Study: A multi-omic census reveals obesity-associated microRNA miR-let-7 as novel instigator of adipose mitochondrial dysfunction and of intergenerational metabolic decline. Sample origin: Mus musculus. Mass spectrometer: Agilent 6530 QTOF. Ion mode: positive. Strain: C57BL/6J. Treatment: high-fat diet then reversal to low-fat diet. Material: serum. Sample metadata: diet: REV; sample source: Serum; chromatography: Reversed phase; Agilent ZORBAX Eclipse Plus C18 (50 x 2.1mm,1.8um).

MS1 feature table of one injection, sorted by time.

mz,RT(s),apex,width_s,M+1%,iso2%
766.528,517,1.0e3,16,-,-
501.163,518,9.6e2,7,-,-
435.331,518,8.5e2,5,-,-
906.823,518,7.1e2,5,-,-
100.186,518,6.9e2,7,-,-
145.079,518,1.7e3,4,-,-
294.179,518,9.6e2,9,-,-
100.157,518,1.2e3,3,-,-
257.304,518,8.4e2,12,-,-
941.698,518,7.6e2,7,-,-
227.125,519,1.3e3,23,-,-
158.154,519,9.1e2,18,-,-
328.383,519,8.4e2,3,-,-
298.345,519,7.5e2,9,-,-
557.413,519,8.9e2,5,-,-
722.502,519,1.1e3,9,-,-
273.167,520,9.8e2,5,-,-
678.480,520,9.7e2,8,-,-
167.034,520,8.2e2,16,-,-
455.300,520,1.6e3,7,-,-
340.359,520,1.5e3,3,-,-
352.336,520,9.3e2,2,-,-
229.275,520,7.6e2,4,-,-
343.292,520,6.9e2,4,-,-
443.303,520,1.4e3,2,-,-
182.192,520,1.1e3,4,-,-
103.131,521,1.1e3,22,-,-
471.274,521,7.5e2,7,-,-
983.705,521,7.3e2,8,-,-
458.282,521,1.6e3,14,-,-
1013.675,521,8.4e2,16,-,-
941.706,521,7.6e2,3,48,-
217.104,522,1.6e3,19,-,-
566.889,522,1.4e3,17,-,-
145.114,522,9.8e2,3,-,-
60.045,522,1.2e3,10,-,-
448.349,522,8.8e2,18,-,-
860.617,523,1.7e3,13,48,-
64.081,523,8.3e2,11,-,-
147.079,523,8.0e2,7,-,-
426.305,523,7.1e2,2,-,-
438.505,523,9.1e2,4,-,-
270.979,523,7.8e2,8,-,-
100.184,523,7.2e2,7,-,-
435.337,523,9.8e2,7,-,-
684.210,523,7.3e2,5,-,-
304.297,523,7.2e2,5,-,-
383.200,524,1.2e3,4,39,-
229.271,524,9.1e2,15,-,-
459.278,524,7.2e2,8,-,-
702.863,524,1.2e3,14,-,-
90.936,524,7.3e2,11,-,-
900.444,524,6.9e2,15,-,-
468.420,525,2.4e3,6,44,-
158.964,525,1.5e3,21,-,-
498.901,525,1.4e3,12,-,-
456.308,525,7.4e2,6,-,-
413.317,525,8.5e2,2,-,-
468.415,525,2.6e3,5,-,-
294.936,525,9.5e2,2,-,-
257.301,525,9.4e2,3,-,-
540.442,525,7.0e2,3,-,-
150.025,526,1.2e3,3,-,-
663.459,526,9.4e2,4,-,-
294.938,526,1.1e3,14,-,-
923.002,526,1.0e3,3,-,-
195.125,526,8.5e2,13,-,-
452.395,527,7.6e2,6,-,-
983.717,527,7.6e2,6,-,-
261.127,527,9.1e2,4,-,-
304.304,527,9.3e2,7,-,-
369.288,527,6.9e2,4,-,-
276.170,528,1.3e3,10,-,-
766.529,528,1.0e3,18,-,-
999.691,528,7.5e2,14,63,-
304.298,528,7.3e2,3,-,-
340.358,528,1.9e3,5,25,-
145.111,528,1.1e3,4,-,-
598.628,528,8.2e2,9,-,-
273.168,528,7.7e2,6,-,-
131.162,528,7.3e2,12,-,-
147.078,528,9.3e2,9,-,-
459.272,528,7.0e2,2,-,-
422.326,529,1.8e3,15,-,-
417.302,529,1.3e3,4,-,-
349.234,529,8.4e2,6,-,-
894.489,529,8.3e2,8,42,-
121.169,529,8.1e2,12,-,-
294.944,529,7.9e2,3,-,-
435.341,529,8.5e2,3,-,-
121.138,529,1.3e3,2,-,-
702.872,529,9.8e2,2,-,-
434.196,529,8.2e2,6,-,-
838.836,529,8.1e2,16,-,-
294.178,529,7.9e2,13,-,-
349.239,529,7.6e2,2,-,-
1011.662,529,7.5e2,5,-,-
340.360,530,1.7e3,3,-,-
352.341,530,1.1e3,7,-,-
360.340,530,7.3e2,13,-,-
430.916,530,1.8e3,6,-,-
352.336,530,8.1e2,4,-,-
121.138,531,1.5e3,8,-,-
501.165,531,1.2e3,10,-,-
906.828,531,7.2e2,13,-,-
452.516,531,1.2e3,4,-,-
100.182,531,7.5e2,7,-,-
332.330,531,6.9e2,4,-,-
342.372,532,1.5e3,30,-,-
923.012,532,1.3e3,29,-,-
294.182,532,7.8e2,4,-,-
426.306,532,8.4e2,5,-,-
598.633,532,6.9e2,3,-,-
261.132,532,1.1e3,31,-,-
435.333,532,1.0e3,9,-,-
485.197,533,1.0e3,5,-,-
65.019,533,7.3e2,27,-,-
716.544,534,7.1e2,3,-,-
406.311,534,7.0e2,2,-,-
257.301,534,1.0e3,3,-,-
403.230,535,1.0e3,6,-,-
263.076,535,6.9e2,6,-,-
425.215,535,1.5e3,4,-,-
342.369,535,1.3e3,3,29,-
722.504,535,9.7e2,4,-,-
352.338,535,9.7e2,13,-,-
145.077,535,2.0e3,8,-,-
426.312,535,9.5e2,2,-,-
145.080,536,1.8e3,2,-,-
406.303,536,8.3e2,8,-,-
182.190,537,1.2e3,28,-,-
663.450,537,1.1e3,18,-,-
327.196,537,8.4e2,6,-,-
128.151,537,8.2e2,19,-,-
271.150,537,7.0e2,3,-,-
217.104,537,1.5e3,11,-,-
628.502,537,1.2e3,3,-,-
184.986,537,7.5e2,8,-,-
340.361,538,1.7e3,7,-,-
480.236,538,1.5e3,58,-,-
458.283,538,1.5e3,2,-,-
178.122,538,8.9e2,14,-,-
456.315,538,7.4e2,5,-,-
405.302,538,1.5e3,6,-,-
584.472,538,1.5e3,4,-,-
443.305,538,1.5e3,25,-,-
406.200,538,1.4e3,3,-,-
294.942,538,1.2e3,7,-,-
861.607,538,8.8e2,6,-,-
485.190,539,1.7e3,19,30,-
999.693,539,8.4e2,22,-,-
455.307,539,2.3e3,28,-,-
498.903,539,1.5e3,26,-,-
1013.671,539,8.7e2,10,70,-
770.855,539,8.5e2,8,-,-
458.280,539,1.5e3,6,41,-
391.285,539,1.3e3,3,-,-
114.067,539,1.1e3,21,-,-
501.167,539,8.5e2,9,-,-
64.082,539,7.9e2,19,-,-
545.408,539,7.9e2,4,-,-
448.356,539,7.8e2,2,-,-
540.451,540,1.8e3,3,32,-
566.893,540,1.2e3,7,-,-
702.863,540,9.7e2,15,-,-
685.424,540,8.1e2,2,-,-
498.900,540,1.4e3,4,-,-
426.314,540,1.0e3,9,-,-
468.413,540,8.2e2,11,-,-
406.207,540,1.5e3,3,-,-
663.456,540,1.3e3,9,-,-
257.304,540,9.0e2,5,-,-
496.421,541,1.8e3,4,42,-
983.714,541,9.4e2,16,-,-
391.332,541,8.6e2,2,-,-
501.381,541,8.4e2,4,-,-
413.324,541,2.6e3,3,-,-
368.430,541,9.3e2,5,-,-
407.204,541,7.8e2,22,-,-
453.399,541,7.5e2,2,-,-
369.298,541,1.9e3,3,-,-
408.369,541,1.9e3,4,-,-
364.342,541,1.7e3,3,-,-
242.928,541,9.5e2,3,-,-
684.196,541,7.9e2,5,-,-
273.168,541,7.7e2,5,-,-
429.296,541,7.4e2,2,-,-
457.341,542,2.2e3,3,33,-
452.396,542,1.9e3,4,-,-
414.330,542,7.0e2,3,-,-
417.298,542,1.7e3,34,34,-
256.298,543,3.8e3,6,-,-
276.170,543,1.1e3,18,-,-
263.081,543,7.0e2,3,-,-
257.306,543,1.0e3,3,-,-
242.924,543,9.7e2,4,-,-
217.105,543,1.2e3,3,-,-
435.336,543,9.4e2,18,-,-
128.150,543,8.2e2,5,-,-
124.087,543,7.0e2,10,-,-
